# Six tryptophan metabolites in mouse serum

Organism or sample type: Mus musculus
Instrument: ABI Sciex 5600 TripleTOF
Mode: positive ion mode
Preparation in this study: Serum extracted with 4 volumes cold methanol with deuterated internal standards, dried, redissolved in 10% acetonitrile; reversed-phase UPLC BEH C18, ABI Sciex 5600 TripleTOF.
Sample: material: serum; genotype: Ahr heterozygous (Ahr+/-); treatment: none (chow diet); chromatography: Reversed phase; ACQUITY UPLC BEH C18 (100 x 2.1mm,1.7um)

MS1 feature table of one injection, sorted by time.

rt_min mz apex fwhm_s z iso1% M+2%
12.86 253.1799 3.5e2 23 - - -
12.86 211.1684 3.4e2 36 - - -
12.91 542.3318 7.7e2 13 - - -
12.91 866.5292 6.7e2 21 - - -
12.91 593.3861 6.2e2 18 - - -
12.91 143.9581 4.7e2 26 - - -
12.91 621.2993 4.4e2 54 - - -
12.95 544.3373 1.3e3 26 - - -
12.95 267.1589 1.1e3 18 - - -
12.95 537.3397 7.4e2 10 - - -
12.95 213.1096 6.8e2 57 - - -
12.99 568.3333 1.2e3 21 - - -
12.99 877.5711 1.1e3 13 - - -
12.99 265.1776 1.1e3 18 - - -
12.99 319.1601 1.1e3 67 - - -
12.99 124.9639 9.9e2 73 - - -
12.99 436.2552 8.1e2 34 - - -
12.99 528.3069 8.0e2 34 - - -
12.99 351.2146 7.0e2 18 - - -
12.99 122.0957 6.6e2 93 - - -
12.99 435.2666 5.8e2 18 - - -
12.99 404.7900 4.2e2 21 - - -
12.99 295.2269 3.2e2 26 - - -
12.99 217.1037 3.2e2 18 - - -
13.04 331.2614 1.2e3 18 - - -
13.04 824.5496 1.1e3 18 1 57 -
13.04 828.0679 8.0e2 23 - - -
13.04 816.8202 8.0e2 26 - - -
13.04 307.1867 7.9e2 28 - - -
13.04 858.5948 6.7e2 26 1 59 -
13.04 785.5821 4.7e2 13 - - -
13.04 98.9605 4.1e2 44 - - -
13.08 908.5065 1.0e3 18 - - -
13.08 503.2939 9.2e2 16 - - -
13.08 425.2521 9.1e2 13 - - -
13.08 876.5511 8.8e2 28 - - -
13.08 508.3624 5.0e2 28 - - -
13.12 466.8067 9.1e2 16 - - -
13.12 308.2633 7.7e2 10 - - -
13.12 527.2953 6.8e2 26 - - -
13.12 818.6030 5.7e2 21 - - -
13.12 405.2917 5.2e2 18 - - -
13.12 237.1848 3.8e2 60 - - -
13.17 747.6129 1.2e3 23 - - -
13.17 397.3327 7.8e2 31 - - -
13.17 720.5936 6.7e2 26 - - -
13.17 69.9931 3.6e2 36 - - -
13.21 695.4484 1.6e3 13 - - -
13.21 424.7760 1.0e3 54 - - -
13.21 434.2667 9.5e2 16 - - -
13.21 888.5251 8.7e2 31 - - -
13.21 840.0585 8.1e2 13 - - -
13.21 522.3525 6.2e2 44 - - -
13.21 892.8744 6.1e2 23 - - -
13.25 745.5547 1.6e3 21 - - -
13.25 502.2920 1.6e3 31 - - -
13.25 822.5809 1.2e3 41 - - -
13.25 817.5682 9.5e2 23 - - -
13.25 357.2029 8.3e2 21 - - -
13.30 828.0580 1.5e3 16 2 110 -
13.30 335.2189 1.4e3 13 - - -
13.30 821.0796 1.4e3 44 - - -
13.30 746.5881 1.4e3 18 - - -
13.30 896.0439 8.4e2 34 - - -
13.30 758.5646 7.0e2 28 - - -
13.30 211.1674 4.5e2 23 - - -
13.34 563.3692 1.5e3 10 - - -
13.34 777.5506 5.7e2 16 - - -
13.38 433.7622 1.6e3 39 - - -
13.38 490.2456 1.6e3 16 - - -
13.38 819.8699 8.6e2 16 - - -
13.43 821.5812 1.3e3 18 - - -
13.43 531.3432 1.3e3 8 - - -
13.43 421.2621 1.3e3 26 - - -
13.43 420.2623 1.0e3 47 - - -
13.51 527.3565 1.6e3 16 - - -
13.51 661.3083 1.3e3 34 - - -
13.51 397.1782 9.8e2 21 - - -
13.56 800.6646 1.6e3 23 - - -
13.56 827.5657 1.5e3 23 - - -
13.60 664.4333 1.6e3 13 - - -
13.64 796.7499 1.7e3 28 - - -
13.64 760.5823 1.4e3 31 - - -
13.68 810.0962 1.6e3 18 - - -
13.68 384.2478 6.2e2 28 - - -
13.73 752.5562 1.5e3 47 - - -
13.77 553.8673 1.5e3 16 - - -
13.99 434.7674 1.2e3 23 - - -
14.03 433.7600 1.5e3 13 - - -
14.03 541.3751 1.4e3 10 - - -
14.07 561.3817 1.7e3 13 - - -
14.07 574.8914 8.7e2 23 - - -
14.12 423.2612 1.6e3 16 - - -
14.12 679.4529 1.5e3 21 - - -
14.12 68.0109 8.5e2 41 - - -
14.16 552.3632 1.5e3 16 - - -
14.16 83.9961 1.2e3 47 - - -
14.20 702.4437 1.6e3 13 - - -
14.20 516.8502 1.4e3 13 - - -
14.20 614.4158 1.3e3 21 - - -
14.20 671.4351 1.1e3 26 - - -
14.20 764.6090 9.5e2 23 - - -
14.42 384.2488 1.0e3 21 - - -
14.46 354.1908 1.5e3 18 - - -
14.55 694.9310 1.4e3 18 - - -
14.59 537.3595 1.0e3 21 - - -
14.63 806.0103 1.7e3 21 - - -
14.63 598.3971 1.1e3 18 - - -
14.68 716.4795 1.4e3 18 - - -
14.72 735.9905 1.3e3 16 - - -
14.72 643.4060 1.0e3 21 - - -
14.72 632.4177 8.8e2 21 - - -
14.72 298.3094 7.4e2 13 - - -
14.81 797.6250 1.4e3 18 - - -
14.81 713.9825 1.2e3 28 2 124 -
14.81 433.7641 1.2e3 34 - - -
14.81 682.9284 1.2e3 23 - - -
14.85 819.5956 1.7e3 18 - - -
14.85 596.9054 1.4e3 21 - - -
14.85 434.7678 1.1e3 41 - - -
14.89 333.2785 1.7e3 13 - - -
14.89 420.7644 1.5e3 28 - - -
14.89 599.3820 1.4e3 28 - - -
14.89 753.5588 8.5e2 13 - - -
14.89 406.3360 7.7e2 31 - - -
14.89 441.2065 5.7e2 44 - - -
14.89 143.9577 5.2e2 23 - - -
14.94 574.8901 1.2e3 13 - - -
14.94 822.0703 8.7e2 34 - - -
14.94 784.1358 6.2e2 26 - - -
14.94 108.0802 4.0e2 23 - - -
14.98 822.6335 1.5e3 41 - - -
14.98 670.4521 1.4e3 18 - - -
14.98 827.0479 1.0e3 16 - - -
14.98 420.2644 8.0e2 39 - - -
15.02 577.3711 1.1e3 23 - - -
15.02 764.5981 1.0e3 13 - - -
15.07 284.2948 1.6e3 26 - - -
15.07 819.8519 1.6e3 21 - - -
15.07 876.5713 1.5e3 31 - - -
15.07 384.3234 1.2e3 10 - - -
15.07 126.9603 9.9e2 26 - - -
15.07 339.1600 8.4e2 23 - - -
15.11 744.5437 1.6e3 39 - - -
15.11 575.3908 1.3e3 26 - - -
15.11 759.5708 1.2e3 26 - - -
15.11 98.9600 1.0e3 13 - - -
15.11 745.4920 9.2e2 16 - - -
15.11 799.0898 7.6e2 21 - - -
15.15 805.5628 1.5e3 18 - - -
15.15 897.6037 5.5e2 16 - - -
15.20 821.0830 1.6e3 23 2 92 -
15.20 545.3401 8.1e2 18 - - -
15.20 434.2907 5.4e2 21 - - -
15.20 629.4077 4.5e2 18 - - -
15.24 806.5726 1.6e3 26 - - -
15.24 748.5822 1.3e3 16 - - -
15.24 817.0620 9.4e2 10 - - -
15.24 397.1859 8.0e2 36 - - -
15.28 822.5881 1.4e3 26 - - -
15.28 816.8168 1.2e3 21 - - -
15.28 821.6172 1.0e3 28 - - -
15.33 627.5367 7.5e2 10 - - -
15.33 384.1986 7.4e2 18 - - -
15.33 806.0157 6.4e2 16 - - -
15.33 199.1671 5.2e2 10 - - -
15.33 213.1102 4.1e2 18 - - -
15.37 802.6153 1.4e3 31 - - -
15.37 354.1815 1.3e3 8 - - -
15.37 553.8998 1.1e3 16 - - -
15.37 391.2849 1.0e3 13 - - -
15.37 213.1846 7.9e2 18 - - -
15.37 384.2510 5.0e2 10 - - -
15.41 341.1744 1.4e3 26 - - -
15.41 85.9401 4.0e2 21 - - -
15.45 859.6098 1.7e3 13 - - -
15.45 796.7509 1.3e3 26 - - -
15.45 420.7678 1.3e3 18 - - -
15.50 699.4709 1.6e3 18 - - -
15.50 404.7885 1.1e3 21 - - -
15.50 785.6273 9.3e2 31 - - -
15.54 434.7583 1.2e3 21 - - -
15.58 83.9965 1.1e3 21 - - -
15.58 606.3886 1.0e3 16 - - -
15.58 384.2468 6.1e2 28 - - -
15.58 538.3820 3.9e2 23 - - -
15.63 397.1795 8.7e2 23 - - -
15.63 70.9904 4.3e2 26 - - -
15.67 677.4595 1.6e3 13 - - -
15.67 730.5644 1.4e3 31 - - -
15.67 819.5999 1.2e3 26 - - -
15.67 115.9636 3.7e2 16 - - -
15.71 337.1637 1.7e3 23 - - -
15.71 754.5656 1.3e3 13 - - -
15.71 796.5467 1.2e3 13 - - -
15.71 809.0905 1.1e3 23 - - -
15.71 126.9608 8.1e2 28 - - -
15.76 758.5682 1.7e3 36 - - -
15.84 562.3268 1.3e3 10 - - -
15.84 806.0269 6.2e2 21 - - -
